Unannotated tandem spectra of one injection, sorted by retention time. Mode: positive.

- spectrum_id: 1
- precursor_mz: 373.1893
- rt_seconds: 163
mz & norm. int. \\
159.0917 & 39 \\
273.1313 & 35 \\
283.1540 & 181 \\
284.1526 & 32 \\
313.1281 & 110 \\
325.1284 & 146 \\
326.1330 & 37 \\
327.1453 & 1000 \\
328.1469 & 175 \\
329.1530 & 44 \\
341.1615 & 741 \\
342.1654 & 109 \\
371.1747 & 150 \\
373.1885 & 927 \\

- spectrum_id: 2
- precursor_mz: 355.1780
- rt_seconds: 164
mz & norm. int. \\
93.0362 & 183 \\
95.0493 & 81 \\
105.0376 & 187 \\
117.0376 & 96 \\
119.0539 & 81 \\
131.0576 & 199 \\
133.0735 & 126 \\
135.0539 & 110 \\
149.0694 & 141 \\
155.0587 & 89 \\
187.1263 & 81 \\
337.1588 & 82 \\
353.1647 & 95 \\
355.1792 & 1000 \\

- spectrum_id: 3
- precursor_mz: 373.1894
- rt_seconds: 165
mz & norm. int. \\
132.0374 & 35 \\
145.0747 & 37 \\
283.1514 & 179 \\
284.1557 & 33 \\
285.1710 & 44 \\
313.1338 & 93 \\
325.1292 & 189 \\
326.1306 & 51 \\
327.1448 & 1000 \\
328.1493 & 166 \\
341.1621 & 619 \\
342.1658 & 96 \\
371.1753 & 135 \\
373.1890 & 774 \\

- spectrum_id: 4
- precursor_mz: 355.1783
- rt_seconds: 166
mz & norm. int. \\
91.0209 & 147 \\
93.0372 & 184 \\
105.0374 & 134 \\
107.0529 & 328 \\
119.0549 & 259 \\
121.0715 & 192 \\
123.0505 & 176 \\
133.0360 & 142 \\
133.0730 & 156 \\
135.0544 & 155 \\
157.0773 & 146 \\
171.0951 & 104 \\
179.0642 & 137 \\
355.1767 & 1000 \\

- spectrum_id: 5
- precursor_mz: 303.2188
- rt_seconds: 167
mz & norm. int. \\
93.0357 & 666 \\
105.0379 & 783 \\
107.0531 & 902 \\
119.0555 & 826 \\
121.0720 & 712 \\
131.0565 & 647 \\
133.0722 & 917 \\
143.0589 & 512 \\
145.0743 & 1000 \\
147.0906 & 740 \\
157.0752 & 675 \\
159.0914 & 804 \\
171.0939 & 508 \\
175.0888 & 612 \\

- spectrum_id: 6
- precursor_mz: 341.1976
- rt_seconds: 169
mz & norm. int. \\
107.0557 & 110 \\
119.0556 & 99 \\
121.0736 & 82 \\
133.0723 & 134 \\
147.0905 & 131 \\
149.1066 & 102 \\
155.0591 & 82 \\
159.0905 & 142 \\
169.0750 & 86 \\
170.0819 & 83 \\
197.1134 & 89 \\
225.1436 & 98 \\
339.1822 & 125 \\
341.1987 & 1000 \\

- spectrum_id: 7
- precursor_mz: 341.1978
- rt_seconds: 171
mz & norm. int. \\
105.0379 & 86 \\
109.0324 & 65 \\
119.0547 & 128 \\
121.0714 & 141 \\
131.0572 & 74 \\
135.0504 & 80 \\
145.0743 & 153 \\
147.0919 & 88 \\
159.0912 & 70 \\
173.1097 & 124 \\
185.1124 & 83 \\
197.1112 & 77 \\
339.1879 & 86 \\
341.1970 & 1000 \\

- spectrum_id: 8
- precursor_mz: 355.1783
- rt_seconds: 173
mz & norm. int. \\
93.0355 & 112 \\
95.0160 & 101 \\
105.0377 & 95 \\
109.0677 & 73 \\
121.0688 & 105 \\
133.0739 & 96 \\
161.0723 & 95 \\
171.0925 & 81 \\
175.0898 & 109 \\
185.1112 & 108 \\
337.1657 & 117 \\
339.1761 & 78 \\
353.1612 & 73 \\
355.1785 & 1000 \\

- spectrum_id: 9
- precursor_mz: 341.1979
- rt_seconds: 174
mz & norm. int. \\
81.0318 & 45 \\
119.0544 & 83 \\
125.0705 & 45 \\
133.0733 & 66 \\
143.0580 & 65 \\
145.0735 & 119 \\
147.0908 & 61 \\
155.0649 & 56 \\
157.0763 & 103 \\
158.0792 & 65 \\
214.9083 & 48 \\
225.1379 & 55 \\
339.1792 & 123 \\
341.1981 & 1000 \\

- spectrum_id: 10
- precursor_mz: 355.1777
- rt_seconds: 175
mz & norm. int. \\
105.0376 & 54 \\
117.0401 & 38 \\
119.0562 & 34 \\
121.0713 & 50 \\
131.0554 & 38 \\
133.0725 & 54 \\
151.0501 & 50 \\
157.0750 & 41 \\
159.0530 & 42 \\
159.0934 & 38 \\
171.0929 & 64 \\
173.1067 & 41 \\
353.1621 & 61 \\
355.1781 & 1000 \\

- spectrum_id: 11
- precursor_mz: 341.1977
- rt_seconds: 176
mz & norm. int. \\
93.0355 & 110 \\
105.0384 & 150 \\
107.0513 & 82 \\
119.0548 & 88 \\
129.0397 & 67 \\
145.0726 & 125 \\
155.0567 & 68 \\
157.0730 & 79 \\
159.0908 & 65 \\
161.0700 & 97 \\
173.1145 & 71 \\
183.0931 & 111 \\
339.1806 & 196 \\
341.1960 & 1000 \\

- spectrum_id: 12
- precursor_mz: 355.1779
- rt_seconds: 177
mz & norm. int. \\
95.0505 & 94 \\
105.0375 & 124 \\
119.0563 & 92 \\
121.0714 & 141 \\
133.0694 & 104 \\
135.0509 & 112 \\
137.0676 & 120 \\
145.0739 & 135 \\
147.0885 & 86 \\
157.0769 & 171 \\
159.0907 & 144 \\
183.0943 & 147 \\
353.1625 & 564 \\
355.1776 & 1000 \\

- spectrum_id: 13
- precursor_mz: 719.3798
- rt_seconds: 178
mz & norm. int. \\
187.0507 & 43 \\
243.1188 & 87 \\
297.1332 & 66 \\
325.1296 & 103 \\
339.1461 & 60 \\
353.1627 & 399 \\
354.1694 & 401 \\
355.1745 & 115 \\
369.1581 & 110 \\
371.1738 & 1000 \\
372.1769 & 230 \\
373.1887 & 184 \\
375.2058 & 63 \\
387.2052 & 44 \\

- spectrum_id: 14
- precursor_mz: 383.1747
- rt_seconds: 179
mz & norm. int. \\
81.0353 & 122 \\
105.0378 & 109 \\
107.0543 & 182 \\
131.0567 & 130 \\
133.0721 & 193 \\
145.0735 & 165 \\
147.0919 & 174 \\
157.0755 & 145 \\
161.0692 & 158 \\
169.0758 & 146 \\
183.0904 & 127 \\
211.1268 & 115 \\
305.1975 & 125 \\
383.1730 & 1000 \\

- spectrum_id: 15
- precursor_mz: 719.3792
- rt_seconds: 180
mz & norm. int. \\
175.0496 & 50 \\
187.0505 & 50 \\
243.1182 & 109 \\
297.1330 & 101 \\
325.1291 & 149 \\
339.1460 & 61 \\
353.1626 & 433 \\
354.1695 & 504 \\
355.1740 & 120 \\
369.1586 & 66 \\
371.1735 & 1000 \\
372.1773 & 247 \\
373.1889 & 209 \\
375.2048 & 55 \\

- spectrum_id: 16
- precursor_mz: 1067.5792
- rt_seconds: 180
mz & norm. int. \\
353.1621 & 192 \\
354.1701 & 123 \\
371.1738 & 1000 \\
372.1780 & 239 \\
373.1812 & 43 \\

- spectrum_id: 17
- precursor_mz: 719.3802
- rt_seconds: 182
mz & norm. int. \\
353.1608 & 87 \\
354.1703 & 58 \\
355.1772 & 208 \\
357.1937 & 209 \\
369.1603 & 85 \\
371.1735 & 228 \\
372.1736 & 71 \\
373.1907 & 262 \\
374.1955 & 67 \\
375.2031 & 87 \\
387.2026 & 78 \\
389.2216 & 1000 \\
390.2252 & 183 \\
401.2198 & 109 \\

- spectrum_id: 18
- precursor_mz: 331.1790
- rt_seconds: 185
mz & norm. int. \\
105.0378 & 873 \\
119.0554 & 898 \\
131.0564 & 853 \\
133.0730 & 701 \\
135.0525 & 563 \\
143.0579 & 643 \\
145.0748 & 1000 \\
157.0759 & 941 \\
159.0914 & 552 \\
169.0772 & 576 \\
177.0681 & 767 \\
183.0941 & 626 \\
195.0954 & 560 \\
197.1110 & 560 \\

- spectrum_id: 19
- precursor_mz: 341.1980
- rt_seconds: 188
mz & norm. int. \\
105.0382 & 124 \\
107.0536 & 90 \\
119.0557 & 84 \\
121.0722 & 89 \\
135.0530 & 71 \\
143.0589 & 110 \\
145.0722 & 88 \\
147.0891 & 108 \\
149.0703 & 78 \\
157.0748 & 82 \\
169.0778 & 80 \\
183.0926 & 68 \\
339.1816 & 146 \\
341.1972 & 1000 \\

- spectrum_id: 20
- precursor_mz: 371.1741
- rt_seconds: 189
mz & norm. int. \\
119.0545 & 100 \\
145.0736 & 79 \\
187.0474 & 70 \\
219.0865 & 82 \\
247.9176 & 69 \\
257.0962 & 79 \\
325.1293 & 200 \\
325.1723 & 131 \\
327.1450 & 84 \\
339.1463 & 120 \\
353.1671 & 127 \\
355.1781 & 104 \\
369.1563 & 122 \\
371.1730 & 1000 \\

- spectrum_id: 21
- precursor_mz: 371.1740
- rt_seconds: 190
mz & norm. int. \\
109.0327 & 117 \\
119.0557 & 133 \\
123.0510 & 133 \\
145.0729 & 107 \\
159.0931 & 209 \\
161.0718 & 107 \\
161.1055 & 123 \\
175.0499 & 97 \\
231.1163 & 113 \\
325.1228 & 153 \\
329.1904 & 213 \\
355.1804 & 171 \\
369.1570 & 189 \\
371.1721 & 1000 \\

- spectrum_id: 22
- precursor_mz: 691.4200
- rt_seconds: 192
mz & norm. int. \\
313.1663 & 82 \\
313.2016 & 117 \\
314.2042 & 39 \\
341.1971 & 110 \\
342.2052 & 46 \\
355.1784 & 267 \\
356.1821 & 61 \\
357.1939 & 1000 \\
358.1966 & 237 \\
359.2090 & 431 \\
360.2133 & 53 \\
361.2221 & 42 \\
373.1901 & 53 \\
375.2050 & 130 \\

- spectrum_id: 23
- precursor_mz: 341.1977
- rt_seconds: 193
mz & norm. int. \\
105.0389 & 75 \\
107.0534 & 43 \\
119.0564 & 48 \\
131.0585 & 68 \\
133.0755 & 56 \\
143.0576 & 50 \\
147.0943 & 45 \\
149.0684 & 41 \\
157.0767 & 45 \\
159.0912 & 43 \\
185.1106 & 37 \\
195.0951 & 42 \\
339.1806 & 183 \\
341.1982 & 1000 \\

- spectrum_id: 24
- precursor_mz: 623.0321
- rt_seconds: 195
mz & norm. int. \\
289.9313 & 44 \\
331.9435 & 82 \\
351.9506 & 56 \\
393.9629 & 146 \\
413.9709 & 98 \\
415.9664 & 109 \\
455.9824 & 126 \\
457.9783 & 64 \\
475.9887 & 160 \\
477.9846 & 277 \\
540.0032 & 780 \\
541.0079 & 88 \\
558.0150 & 256 \\
623.0317 & 1000 \\

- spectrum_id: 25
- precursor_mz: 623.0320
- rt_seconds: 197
mz & norm. int. \\
289.9292 & 58 \\
331.9431 & 99 \\
351.9484 & 77 \\
393.9621 & 184 \\
413.9682 & 104 \\
415.9659 & 108 \\
455.9814 & 159 \\
457.9792 & 47 \\
475.9890 & 180 \\
477.9852 & 302 \\
540.0034 & 895 \\
541.0062 & 94 \\
558.0146 & 303 \\
623.0320 & 1000 \\

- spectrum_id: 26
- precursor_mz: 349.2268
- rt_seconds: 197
mz & norm. int. \\
93.0354 & 701 \\
105.0376 & 740 \\
107.0540 & 722 \\
119.0552 & 795 \\
121.0717 & 658 \\
131.0571 & 787 \\
133.0731 & 970 \\
135.0518 & 795 \\
145.0743 & 1000 \\
149.0690 & 852 \\
157.0761 & 729 \\
159.0915 & 701 \\
175.0885 & 955 \\
177.0691 & 578 \\

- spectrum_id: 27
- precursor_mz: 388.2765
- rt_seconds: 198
mz & norm. int. \\
143.0587 & 500 \\
145.0755 & 622 \\
147.0148 & 535 \\
159.0907 & 748 \\
161.0708 & 629 \\
175.0881 & 542 \\
299.1150 & 678 \\
327.1447 & 503 \\
329.1977 & 598 \\
341.1632 & 486 \\
342.2314 & 1000 \\
344.2493 & 486 \\
356.2489 & 577 \\
373.1871 & 727 \\

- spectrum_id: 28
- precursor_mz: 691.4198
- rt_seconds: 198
mz & norm. int. \\
341.1975 & 119 \\
343.2140 & 144 \\
355.1776 & 72 \\
357.1933 & 1000 \\
358.1972 & 224 \\
359.2077 & 100 \\
373.1894 & 34 \\

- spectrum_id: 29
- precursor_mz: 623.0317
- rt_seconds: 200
mz & norm. int. \\
289.9305 & 40 \\
331.9408 & 71 \\
351.9517 & 62 \\
393.9622 & 153 \\
413.9712 & 89 \\
415.9652 & 83 \\
455.9814 & 137 \\
475.9898 & 140 \\
477.9856 & 263 \\
540.0038 & 807 \\
541.0082 & 85 \\
558.0148 & 264 \\
623.0314 & 1000 \\

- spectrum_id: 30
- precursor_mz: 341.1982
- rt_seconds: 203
mz & norm. int. \\
93.0371 & 29 \\
105.0374 & 32 \\
107.0540 & 42 \\
119.0551 & 73 \\
131.0592 & 48 \\
133.0716 & 42 \\
143.0591 & 31 \\
145.0771 & 41 \\
159.0916 & 80 \\
161.1088 & 38 \\
171.0923 & 29 \\
173.1089 & 32 \\
325.1988 & 34 \\
341.1974 & 1000 \\

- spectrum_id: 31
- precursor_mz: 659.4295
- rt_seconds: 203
mz & norm. int. \\
339.1821 & 31 \\
341.1981 & 1000 \\
342.2010 & 201 \\
343.2131 & 707 \\
344.2176 & 120 \\
357.1931 & 43 \\
657.4121 & 96 \\

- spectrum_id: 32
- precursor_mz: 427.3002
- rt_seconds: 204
mz & norm. int. \\
114.0720 & 48 \\
174.0673 & 45 \\
216.1187 & 45 \\
228.1202 & 43 \\
273.1571 & 50 \\
326.2002 & 51 \\
350.2377 & 91 \\
365.2501 & 41 \\
367.2637 & 63 \\
368.2490 & 394 \\
369.2537 & 95 \\
392.2626 & 40 \\
410.2743 & 116 \\
427.3002 & 1000 \\

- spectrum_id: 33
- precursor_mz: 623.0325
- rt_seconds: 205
mz & norm. int. \\
331.9420 & 93 \\
343.2139 & 168 \\
351.9483 & 63 \\
393.9625 & 171 \\
413.9686 & 111 \\
415.9655 & 118 \\
455.9819 & 184 \\
457.9784 & 48 \\
475.9892 & 158 \\
477.9853 & 339 \\
540.0048 & 840 \\
541.0076 & 91 \\
558.0160 & 283 \\
623.0320 & 1000 \\

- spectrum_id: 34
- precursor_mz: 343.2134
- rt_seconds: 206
mz & norm. int. \\
145.0746 & 7 \\
341.1983 & 14 \\
343.2138 & 1000 \\

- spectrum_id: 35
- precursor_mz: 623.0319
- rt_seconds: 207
mz & norm. int. \\
289.9297 & 56 \\
331.9415 & 85 \\
343.2139 & 50 \\
351.9504 & 72 \\
393.9632 & 151 \\
413.9709 & 107 \\
415.9666 & 108 \\
455.9806 & 138 \\
475.9889 & 178 \\
477.9838 & 280 \\
540.0035 & 827 \\
541.0051 & 87 \\
558.0151 & 255 \\
623.0319 & 1000 \\

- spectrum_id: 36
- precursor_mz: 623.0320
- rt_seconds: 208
mz & norm. int. \\
289.9292 & 53 \\
331.9431 & 94 \\
351.9492 & 88 \\
373.9546 & 46 \\
393.9630 & 186 \\
413.9688 & 108 \\
415.9655 & 94 \\
455.9821 & 143 \\
475.9899 & 153 \\
477.9854 & 323 \\
540.0036 & 822 \\
541.0059 & 82 \\
558.0146 & 287 \\
623.0313 & 1000 \\

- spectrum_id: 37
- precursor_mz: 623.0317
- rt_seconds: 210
mz & norm. int. \\
289.9279 & 41 \\
331.9435 & 93 \\
351.9498 & 64 \\
393.9637 & 157 \\
413.9680 & 118 \\
415.9659 & 109 \\
455.9834 & 143 \\
457.9786 & 50 \\
475.9905 & 188 \\
477.9850 & 295 \\
540.0034 & 809 \\
541.0066 & 92 \\
558.0150 & 250 \\
623.0312 & 1000 \\

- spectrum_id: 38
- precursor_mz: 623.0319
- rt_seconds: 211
mz & norm. int. \\
289.9284 & 47 \\
331.9429 & 96 \\
351.9498 & 63 \\
393.9626 & 182 \\
413.9699 & 118 \\
415.9647 & 91 \\
455.9828 & 172 \\
457.9783 & 42 \\
475.9892 & 169 \\
477.9851 & 306 \\
540.0035 & 850 \\
541.0057 & 99 \\
558.0145 & 281 \\
623.0312 & 1000 \\

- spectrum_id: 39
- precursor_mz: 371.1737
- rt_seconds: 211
mz & norm. int. \\
105.0386 & 147 \\
107.0536 & 187 \\
119.0558 & 183 \\
133.0718 & 124 \\
143.0588 & 138 \\
147.0900 & 144 \\
177.0678 & 230 \\
311.1458 & 136 \\
325.1621 & 134 \\
341.1607 & 150 \\
353.1601 & 139 \\
369.1582 & 164 \\
369.1902 & 139 \\
371.1731 & 1000 \\

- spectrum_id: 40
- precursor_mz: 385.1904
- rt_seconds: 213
mz & norm. int. \\
93.0366 & 49 \\
105.0376 & 41 \\
119.0551 & 89 \\
121.0724 & 41 \\
133.0726 & 51 \\
143.0583 & 49 \\
147.0889 & 47 \\
157.0766 & 41 \\
183.0930 & 50 \\
191.0840 & 43 \\
199.1282 & 44 \\
225.1423 & 37 \\
353.1633 & 42 \\
385.1904 & 1000 \\

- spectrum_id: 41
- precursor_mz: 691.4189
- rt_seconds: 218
mz & norm. int. \\
341.1986 & 36 \\
343.2138 & 70 \\
345.2293 & 37 \\
355.1781 & 133 \\
356.1820 & 47 \\
357.1940 & 1000 \\
358.1976 & 224 \\
359.2056 & 82 \\
371.2110 & 30 \\
373.1881 & 36 \\

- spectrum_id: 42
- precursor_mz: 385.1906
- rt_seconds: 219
mz & norm. int. \\
81.0323 & 34 \\
93.0351 & 38 \\
105.0370 & 50 \\
133.0722 & 34 \\
135.0536 & 40 \\
145.0750 & 42 \\
146.0783 & 47 \\
147.0900 & 94 \\
149.0720 & 29 \\
157.0755 & 31 \\
183.0950 & 40 \\
357.1614 & 34 \\
383.1729 & 296 \\
385.1899 & 1000 \\

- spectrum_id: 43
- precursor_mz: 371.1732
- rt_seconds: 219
mz & norm. int. \\
107.0559 & 79 \\
121.0361 & 68 \\
145.0737 & 83 \\
147.0907 & 75 \\
157.0736 & 95 \\
159.0941 & 85 \\
161.0706 & 52 \\
171.0932 & 75 \\
175.0905 & 68 \\
197.1124 & 52 \\
343.1823 & 57 \\
353.1611 & 73 \\
369.1940 & 1000 \\
371.1731 & 538 \\

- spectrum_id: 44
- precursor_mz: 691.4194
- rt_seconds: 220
mz & norm. int. \\
355.1785 & 114 \\
357.1937 & 1000 \\
358.1967 & 223 \\
359.2082 & 93 \\

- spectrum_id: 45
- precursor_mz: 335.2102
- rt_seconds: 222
mz & norm. int. \\
105.0376 & 961 \\
107.0536 & 854 \\
119.0555 & 944 \\
121.0714 & 604 \\
131.0571 & 593 \\
133.0726 & 799 \\
135.0520 & 882 \\
143.0587 & 578 \\
145.0743 & 1000 \\
149.0691 & 765 \\
157.0757 & 908 \\
159.0923 & 875 \\
161.0711 & 787 \\
171.0933 & 640 \\

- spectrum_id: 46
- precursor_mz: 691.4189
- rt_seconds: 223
mz & norm. int. \\
311.1495 & 198 \\
312.1532 & 43 \\
325.1660 & 45 \\
339.1821 & 39 \\
355.1780 & 148 \\
356.1815 & 62 \\
357.1938 & 1000 \\
358.1973 & 223 \\
359.2040 & 46 \\

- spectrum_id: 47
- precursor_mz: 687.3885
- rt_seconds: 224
mz & norm. int. \\
160.0616 & 41 \\
311.1491 & 181 \\
325.1653 & 33 \\
339.1827 & 38 \\
353.1621 & 76 \\
355.1778 & 311 \\
356.1813 & 60 \\
357.1937 & 1000 \\
358.1967 & 132 \\

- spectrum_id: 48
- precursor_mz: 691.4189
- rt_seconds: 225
mz & norm. int. \\
311.1493 & 72 \\
341.1952 & 33 \\
343.2139 & 95 \\
355.1780 & 164 \\
356.1822 & 56 \\
357.1937 & 1000 \\
358.1971 & 214 \\
359.2069 & 79 \\
371.1747 & 31 \\
373.1891 & 41 \\

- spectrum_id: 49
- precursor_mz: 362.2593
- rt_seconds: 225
mz & norm. int. \\
105.0376 & 386 \\
107.0534 & 377 \\
119.0555 & 384 \\
121.0715 & 303 \\
133.0723 & 289 \\
145.0738 & 384 \\
147.0911 & 363 \\
159.0916 & 411 \\
161.0725 & 282 \\
161.1073 & 307 \\
163.0871 & 348 \\
171.0932 & 344 \\
360.2419 & 307 \\
362.2584 & 1000 \\

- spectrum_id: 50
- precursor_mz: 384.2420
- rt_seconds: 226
mz & norm. int. \\
107.0529 & 131 \\
109.0698 & 122 \\
121.0697 & 224 \\
133.0740 & 186 \\
145.0753 & 129 \\
147.0538 & 176 \\
147.0896 & 213 \\
157.0755 & 206 \\
171.0940 & 121 \\
180.0778 & 126 \\
341.1631 & 140 \\
341.2045 & 149 \\
382.2289 & 717 \\
384.2426 & 1000 \\

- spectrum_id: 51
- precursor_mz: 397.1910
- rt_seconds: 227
mz & norm. int. \\
93.0348 & 158 \\
107.0546 & 246 \\
119.0546 & 264 \\
131.0579 & 179 \\
133.0738 & 145 \\
147.0903 & 168 \\
149.0691 & 170 \\
161.0697 & 169 \\
173.1056 & 152 \\
183.0943 & 149 \\
339.1811 & 1000 \\
355.1774 & 442 \\
356.1813 & 178 \\
397.1896 & 586 \\

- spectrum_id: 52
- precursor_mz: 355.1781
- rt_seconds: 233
mz & norm. int. \\
93.0349 & 89 \\
119.0555 & 78 \\
131.0566 & 75 \\
133.0718 & 84 \\
143.0582 & 79 \\
145.0757 & 97 \\
149.0695 & 85 \\
157.0771 & 72 \\
159.0924 & 74 \\
161.0701 & 70 \\
165.0656 & 73 \\
183.0964 & 97 \\
353.1608 & 104 \\
355.1780 & 1000 \\

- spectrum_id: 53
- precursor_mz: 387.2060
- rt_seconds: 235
mz & norm. int. \\
124.9917 & 195 \\
285.1683 & 757 \\
286.1719 & 108 \\
327.1825 & 36 \\
387.2057 & 1000 \\

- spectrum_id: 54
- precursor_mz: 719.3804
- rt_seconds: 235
mz & norm. int. \\
285.1684 & 141 \\
311.1482 & 72 \\
341.1977 & 69 \\
343.2134 & 153 \\
353.1621 & 79 \\
355.1793 & 200 \\
357.1939 & 325 \\
359.2084 & 143 \\
371.1732 & 170 \\
371.2101 & 198 \\
373.1889 & 67 \\
387.2059 & 1000 \\
388.2095 & 222 \\
401.2214 & 163 \\

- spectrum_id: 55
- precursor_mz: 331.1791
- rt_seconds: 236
mz & norm. int. \\
105.0381 & 839 \\
107.0537 & 913 \\
119.0553 & 870 \\
131.0565 & 650 \\
133.0723 & 828 \\
145.0746 & 1000 \\
157.0753 & 923 \\
159.0918 & 581 \\
169.0760 & 683 \\
171.0938 & 883 \\
177.0680 & 833 \\
183.0944 & 733 \\
197.1111 & 598 \\
225.1462 & 920 \\

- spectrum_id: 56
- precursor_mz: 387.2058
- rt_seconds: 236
mz & norm. int. \\
124.9917 & 195 \\
285.1681 & 703 \\
286.1722 & 96 \\
327.1824 & 34 \\
385.1916 & 35 \\
387.2057 & 1000 \\

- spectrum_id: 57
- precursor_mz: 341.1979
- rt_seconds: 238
mz & norm. int. \\
93.0359 & 42 \\
105.0373 & 67 \\
107.0534 & 38 \\
119.0560 & 68 \\
121.0713 & 46 \\
130.0566 & 53 \\
133.0726 & 72 \\
145.0740 & 69 \\
157.0752 & 72 \\
159.0907 & 60 \\
171.0943 & 52 \\
185.1120 & 47 \\
339.1821 & 497 \\
341.1974 & 1000 \\

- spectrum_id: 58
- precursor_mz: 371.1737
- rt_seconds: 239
mz & norm. int. \\
119.0556 & 162 \\
121.0704 & 150 \\
143.0578 & 186 \\
145.0754 & 346 \\
157.0766 & 173 \\
159.0910 & 161 \\
227.1620 & 146 \\
271.1136 & 144 \\
313.1656 & 149 \\
325.1692 & 153 \\
332.2454 & 189 \\
353.1630 & 1000 \\
354.1668 & 142 \\
369.1974 & 160 \\

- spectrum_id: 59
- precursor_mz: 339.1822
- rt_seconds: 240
mz & norm. int. \\
93.0370 & 54 \\
105.0372 & 72 \\
107.0537 & 54 \\
119.0545 & 53 \\
121.0709 & 61 \\
130.0563 & 94 \\
131.0567 & 55 \\
145.0737 & 73 \\
147.0903 & 92 \\
157.0770 & 113 \\
161.1083 & 54 \\
173.1083 & 65 \\
185.1109 & 47 \\
339.1823 & 1000 \\

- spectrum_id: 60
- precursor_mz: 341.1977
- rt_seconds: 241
mz & norm. int. \\
119.0550 & 34 \\
131.0571 & 26 \\
133.0737 & 24 \\
145.0735 & 25 \\
157.0787 & 40 \\
159.0924 & 23 \\
169.0775 & 30 \\
175.0875 & 21 \\
195.0957 & 21 \\
197.1126 & 26 \\
199.1259 & 23 \\
209.1135 & 26 \\
339.1826 & 77 \\
341.1979 & 1000 \\

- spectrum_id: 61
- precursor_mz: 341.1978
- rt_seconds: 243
mz & norm. int. \\
107.0528 & 30 \\
119.0560 & 41 \\
131.0577 & 40 \\
142.0477 & 36 \\
145.0741 & 57 \\
147.0881 & 29 \\
149.0692 & 27 \\
157.0761 & 43 \\
159.0904 & 32 \\
171.0944 & 39 \\
183.0931 & 34 \\
199.1267 & 24 \\
339.1815 & 109 \\
341.1978 & 1000 \\

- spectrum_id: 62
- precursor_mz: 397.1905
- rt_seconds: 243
mz & norm. int. \\
105.0375 & 17 \\
119.0559 & 14 \\
121.0704 & 10 \\
133.0726 & 18 \\
145.0731 & 12 \\
157.0757 & 10 \\
159.0926 & 14 \\
171.0942 & 12 \\
185.1106 & 14 \\
337.1660 & 222 \\
338.1690 & 38 \\
339.1810 & 35 \\
355.1792 & 45 \\
397.1898 & 1000 \\

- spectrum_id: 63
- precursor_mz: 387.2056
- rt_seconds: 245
mz & norm. int. \\
124.9914 & 220 \\
285.1678 & 835 \\
286.1711 & 131 \\
327.1809 & 35 \\
329.2010 & 25 \\
385.1909 & 42 \\
385.2282 & 32 \\
387.2055 & 1000 \\

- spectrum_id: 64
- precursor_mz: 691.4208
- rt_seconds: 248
mz & norm. int. \\
341.1970 & 37 \\
343.2138 & 1000 \\
344.2169 & 215 \\
345.2224 & 31 \\
371.2102 & 633 \\
372.2135 & 145 \\
373.2247 & 173 \\
374.2286 & 37 \\

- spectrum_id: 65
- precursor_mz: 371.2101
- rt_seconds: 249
mz & norm. int. \\
91.0199 & 25 \\
93.0360 & 33 \\
105.0378 & 51 \\
119.0563 & 35 \\
121.0710 & 28 \\
131.0576 & 27 \\
145.0746 & 39 \\
157.0759 & 32 \\
171.0937 & 26 \\
175.0896 & 29 \\
297.1718 & 27 \\
345.1622 & 28 \\
369.1934 & 45 \\
371.2099 & 1000 \\

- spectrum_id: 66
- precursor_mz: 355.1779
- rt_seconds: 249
mz & norm. int. \\
105.0390 & 65 \\
107.0549 & 46 \\
119.0545 & 45 \\
121.0354 & 50 \\
131.0567 & 39 \\
145.0774 & 34 \\
157.0757 & 46 \\
180.0734 & 37 \\
195.0851 & 32 \\
241.1029 & 32 \\
270.1075 & 43 \\
337.1668 & 40 \\
353.1631 & 64 \\
355.1782 & 1000 \\

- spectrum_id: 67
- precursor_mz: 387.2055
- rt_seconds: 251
mz & norm. int. \\
119.0553 & 21 \\
124.9912 & 178 \\
133.0716 & 19 \\
145.0734 & 25 \\
185.1105 & 14 \\
285.1679 & 454 \\
286.1728 & 85 \\
325.2003 & 23 \\
327.1808 & 24 \\
327.2136 & 14 \\
355.1801 & 15 \\
357.1852 & 14 \\
385.1879 & 133 \\
387.2062 & 1000 \\

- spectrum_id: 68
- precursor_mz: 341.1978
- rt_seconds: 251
mz & norm. int. \\
105.0376 & 147 \\
107.0544 & 100 \\
119.0556 & 117 \\
131.0579 & 145 \\
133.0719 & 119 \\
143.0587 & 141 \\
145.0745 & 160 \\
147.0904 & 97 \\
149.0693 & 130 \\
157.0755 & 166 \\
159.0919 & 98 \\
209.1108 & 108 \\
339.1805 & 148 \\
341.1976 & 1000 \\

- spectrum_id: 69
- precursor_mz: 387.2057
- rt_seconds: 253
mz & norm. int. \\
95.0518 & 52 \\
119.0545 & 67 \\
124.9916 & 99 \\
131.0575 & 73 \\
133.0717 & 98 \\
159.0901 & 85 \\
211.1267 & 67 \\
285.1682 & 208 \\
325.2024 & 101 \\
345.2258 & 67 \\
371.1732 & 72 \\
385.1902 & 211 \\
385.2259 & 199 \\
387.2055 & 1000 \\

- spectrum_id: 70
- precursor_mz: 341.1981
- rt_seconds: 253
mz & norm. int. \\
105.0378 & 32 \\
119.0553 & 23 \\
131.0561 & 14 \\
133.0749 & 16 \\
145.0755 & 25 \\
147.0895 & 14 \\
149.0696 & 21 \\
157.0762 & 27 \\
159.0924 & 19 \\
161.0707 & 21 \\
183.0934 & 15 \\
303.1502 & 31 \\
339.1832 & 19 \\
341.1980 & 1000 \\

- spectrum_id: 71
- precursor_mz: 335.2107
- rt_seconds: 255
mz & norm. int. \\
105.0375 & 881 \\
107.0532 & 673 \\
119.0553 & 1000 \\
121.0717 & 805 \\
131.0568 & 614 \\
133.0725 & 746 \\
143.0584 & 583 \\
145.0746 & 955 \\
149.0697 & 894 \\
157.0756 & 831 \\
159.0918 & 814 \\
171.0931 & 599 \\
173.1091 & 577 \\
177.0675 & 667 \\

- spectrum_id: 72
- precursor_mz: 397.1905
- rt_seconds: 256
mz & norm. int. \\
121.0714 & 17 \\
145.0741 & 17 \\
165.0302 & 46 \\
167.0474 & 38 \\
337.1659 & 518 \\
338.1697 & 89 \\
339.1797 & 39 \\
355.1783 & 116 \\
356.1802 & 24 \\
357.1927 & 28 \\
397.1904 & 1000 \\

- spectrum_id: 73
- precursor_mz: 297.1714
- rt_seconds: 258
mz & norm. int. \\
105.0363 & 666 \\
119.0553 & 624 \\
131.0572 & 773 \\
143.0582 & 612 \\
145.0744 & 1000 \\
157.0757 & 882 \\
159.0921 & 583 \\
169.0767 & 633 \\
171.0927 & 854 \\
195.0952 & 560 \\
209.1119 & 727 \\
223.1285 & 562 \\
251.1629 & 645 \\
297.1711 & 822 \\

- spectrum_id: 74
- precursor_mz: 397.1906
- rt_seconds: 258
mz & norm. int. \\
95.0526 & 33 \\
107.0532 & 38 \\
117.0393 & 30 \\
119.0555 & 30 \\
133.0723 & 32 \\
145.0745 & 39 \\
157.0747 & 36 \\
171.0922 & 32 \\
173.1088 & 30 \\
337.1659 & 638 \\
338.1690 & 117 \\
339.1821 & 123 \\
355.1777 & 153 \\
397.1904 & 1000 \\

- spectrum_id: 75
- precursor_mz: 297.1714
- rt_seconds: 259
mz & norm. int. \\
105.0382 & 1000 \\
107.0541 & 645 \\
119.0559 & 938 \\
131.0567 & 775 \\
133.0724 & 734 \\
143.0582 & 675 \\
145.0742 & 833 \\
157.0766 & 850 \\
159.0921 & 762 \\
161.0708 & 674 \\
169.0782 & 759 \\
177.0683 & 740 \\
183.0939 & 910 \\
197.1128 & 968 \\

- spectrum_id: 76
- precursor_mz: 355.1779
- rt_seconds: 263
mz & norm. int. \\
105.0384 & 18 \\
107.0538 & 11 \\
109.0685 & 9 \\
121.0710 & 10 \\
133.0748 & 14 \\
143.0591 & 9 \\
147.0919 & 8 \\
157.0756 & 12 \\
159.0927 & 11 \\
187.0516 & 9 \\
195.0662 & 9 \\
209.1144 & 8 \\
325.1686 & 8 \\
355.1781 & 1000 \\

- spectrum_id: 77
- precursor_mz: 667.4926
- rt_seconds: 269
mz & norm. int. \\
107.0536 & 32 \\
331.2133 & 32 \\
341.1994 & 81 \\
342.2000 & 55 \\
343.2132 & 115 \\
345.2302 & 1000 \\
346.2325 & 381 \\
347.2385 & 70 \\
353.1682 & 52 \\
355.1791 & 45 \\
371.2107 & 53 \\

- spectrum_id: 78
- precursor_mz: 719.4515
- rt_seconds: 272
mz & norm. int. \\
339.1820 & 122 \\
341.1967 & 147 \\
343.2137 & 167 \\
369.1928 & 116 \\
371.2102 & 1000 \\
372.2134 & 235 \\
373.2258 & 434 \\
385.2273 & 164 \\
387.2062 & 95 \\
399.2058 & 287 \\
400.2103 & 129 \\
401.2222 & 213 \\
403.2378 & 454 \\
404.2418 & 100 \\

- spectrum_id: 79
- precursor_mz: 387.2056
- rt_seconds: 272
mz & norm. int. \\
105.0374 & 209 \\
119.0554 & 186 \\
133.0729 & 245 \\
145.0741 & 165 \\
147.0905 & 158 \\
159.0909 & 161 \\
273.1302 & 172 \\
283.1509 & 206 \\
313.1638 & 157 \\
325.2016 & 977 \\
326.2055 & 239 \\
355.1765 & 226 \\
385.2257 & 1000 \\
387.2056 & 994 \\

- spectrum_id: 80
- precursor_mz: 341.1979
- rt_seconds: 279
mz & norm. int. \\
81.0343 & 25 \\
93.0356 & 30 \\
119.0565 & 36 \\
121.0711 & 23 \\
133.0727 & 26 \\
143.0571 & 24 \\
145.0724 & 29 \\
171.0919 & 23 \\
297.2056 & 46 \\
301.2026 & 22 \\
323.1882 & 28 \\
331.1826 & 27 \\
339.1805 & 72 \\
341.1977 & 1000 \\

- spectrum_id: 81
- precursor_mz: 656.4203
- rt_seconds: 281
mz & norm. int. \\
294.1972 & 35 \\
301.2034 & 46 \\
331.1835 & 47 \\
337.1667 & 44 \\
339.1820 & 47 \\
341.1982 & 1000 \\
342.2014 & 160 \\
357.1635 & 52 \\
375.1758 & 76 \\
393.1874 & 111 \\

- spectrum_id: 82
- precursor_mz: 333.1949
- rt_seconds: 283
mz & norm. int. \\
107.0538 & 67 \\
109.0692 & 67 \\
119.0554 & 64 \\
137.0686 & 116 \\
149.0702 & 132 \\
163.0878 & 56 \\
165.0667 & 1000 \\
166.0705 & 74 \\
175.0877 & 63 \\
177.0682 & 119 \\
189.0690 & 105 \\
203.0862 & 326 \\
205.1012 & 56 \\
283.1552 & 62 \\

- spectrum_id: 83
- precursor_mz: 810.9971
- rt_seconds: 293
mz & norm. int. \\
299.1879 & 199 \\
337.1820 & 322 \\
373.1606 & 256 \\
473.2944 & 191 \\
494.2838 & 423 \\
494.7852 & 276 \\
495.2900 & 538 \\
495.7927 & 312 \\
503.2885 & 195 \\
652.3903 & 1000 \\
652.8915 & 921 \\
653.3933 & 512 \\
653.8951 & 184 \\
671.3641 & 272 \\

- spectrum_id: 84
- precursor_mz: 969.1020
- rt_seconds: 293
mz & norm. int. \\
339.1828 & 1000 \\
340.1862 & 176 \\
357.1941 & 166 \\
494.2832 & 112 \\
494.7853 & 68 \\
503.2886 & 59 \\
503.7906 & 37 \\
652.3896 & 580 \\
652.8915 & 505 \\
653.3931 & 250 \\
653.8947 & 82 \\
654.3923 & 34 \\
655.3975 & 88 \\
671.3641 & 37 \\

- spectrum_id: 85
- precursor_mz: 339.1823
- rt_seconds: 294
mz & norm. int. \\
93.0357 & 21 \\
105.0370 & 17 \\
109.0706 & 14 \\
119.0557 & 26 \\
121.0351 & 19 \\
121.0702 & 15 \\
131.0575 & 15 \\
133.0724 & 15 \\
143.0580 & 23 \\
145.0744 & 27 \\
147.0887 & 17 \\
157.0745 & 17 \\
159.0939 & 14 \\
339.1827 & 1000 \\

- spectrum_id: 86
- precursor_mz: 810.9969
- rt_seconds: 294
mz & norm. int. \\
299.1875 & 141 \\
337.1809 & 151 \\
373.1603 & 248 \\
391.1720 & 141 \\
494.2830 & 489 \\
494.7856 & 313 \\
495.2893 & 330 \\
495.7910 & 172 \\
503.2884 & 202 \\
652.3892 & 1000 \\
652.8909 & 897 \\
653.3926 & 490 \\
653.8950 & 163 \\
671.3641 & 275 \\

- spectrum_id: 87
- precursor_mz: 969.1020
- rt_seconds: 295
mz & norm. int. \\
339.1827 & 1000 \\
340.1858 & 176 \\
357.1945 & 169 \\
494.2839 & 96 \\
494.7854 & 62 \\
503.2884 & 49 \\
503.7898 & 30 \\
652.3898 & 452 \\
652.8916 & 388 \\
653.3928 & 192 \\
653.8945 & 63 \\
655.3980 & 79 \\

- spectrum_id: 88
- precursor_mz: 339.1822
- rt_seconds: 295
mz & norm. int. \\
81.0327 & 19 \\
91.0189 & 14 \\
105.0355 & 26 \\
107.0558 & 19 \\
119.0541 & 30 \\
147.0889 & 24 \\
157.0740 & 20 \\
159.0947 & 14 \\
171.0956 & 23 \\
173.1078 & 29 \\
185.1102 & 20 \\
337.1676 & 24 \\
337.2218 & 14 \\
339.1825 & 1000 \\

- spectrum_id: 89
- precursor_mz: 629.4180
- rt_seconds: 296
mz & norm. int. \\
135.0887 & 36 \\
175.0887 & 34 \\
177.0680 & 32 \\
253.1785 & 52 \\
271.1913 & 34 \\
281.1756 & 59 \\
299.1873 & 109 \\
311.1859 & 53 \\
313.2017 & 1000 \\
314.2048 & 218 \\
317.1991 & 79 \\

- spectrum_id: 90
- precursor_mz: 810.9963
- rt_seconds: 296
mz & norm. int. \\
317.1975 & 246 \\
373.1598 & 339 \\
391.1699 & 216 \\
494.2823 & 799 \\
494.7825 & 673 \\
495.2885 & 646 \\
495.7914 & 414 \\
496.2900 & 297 \\
503.2864 & 416 \\
503.7878 & 232 \\
652.3885 & 970 \\
652.8900 & 1000 \\
653.3911 & 522 \\
671.3621 & 421 \\

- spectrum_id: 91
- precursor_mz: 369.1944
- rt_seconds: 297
mz & norm. int. \\
93.0368 & 16 \\
107.0535 & 17 \\
119.0550 & 14 \\
121.0367 & 13 \\
121.0730 & 11 \\
133.0725 & 16 \\
135.0884 & 13 \\
145.0726 & 19 \\
159.0925 & 11 \\
161.0722 & 14 \\
161.1072 & 12 \\
173.1104 & 13 \\
311.1808 & 11 \\
369.1951 & 1000 \\

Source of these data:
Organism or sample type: Lobophytum sp.
Acquired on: maXis
Sample: material: soft coral extract
Title: Soft Coral Lobophytum in Sabang Island 2020
Keywords: Soft Coral, Diterpene, Cembranoids
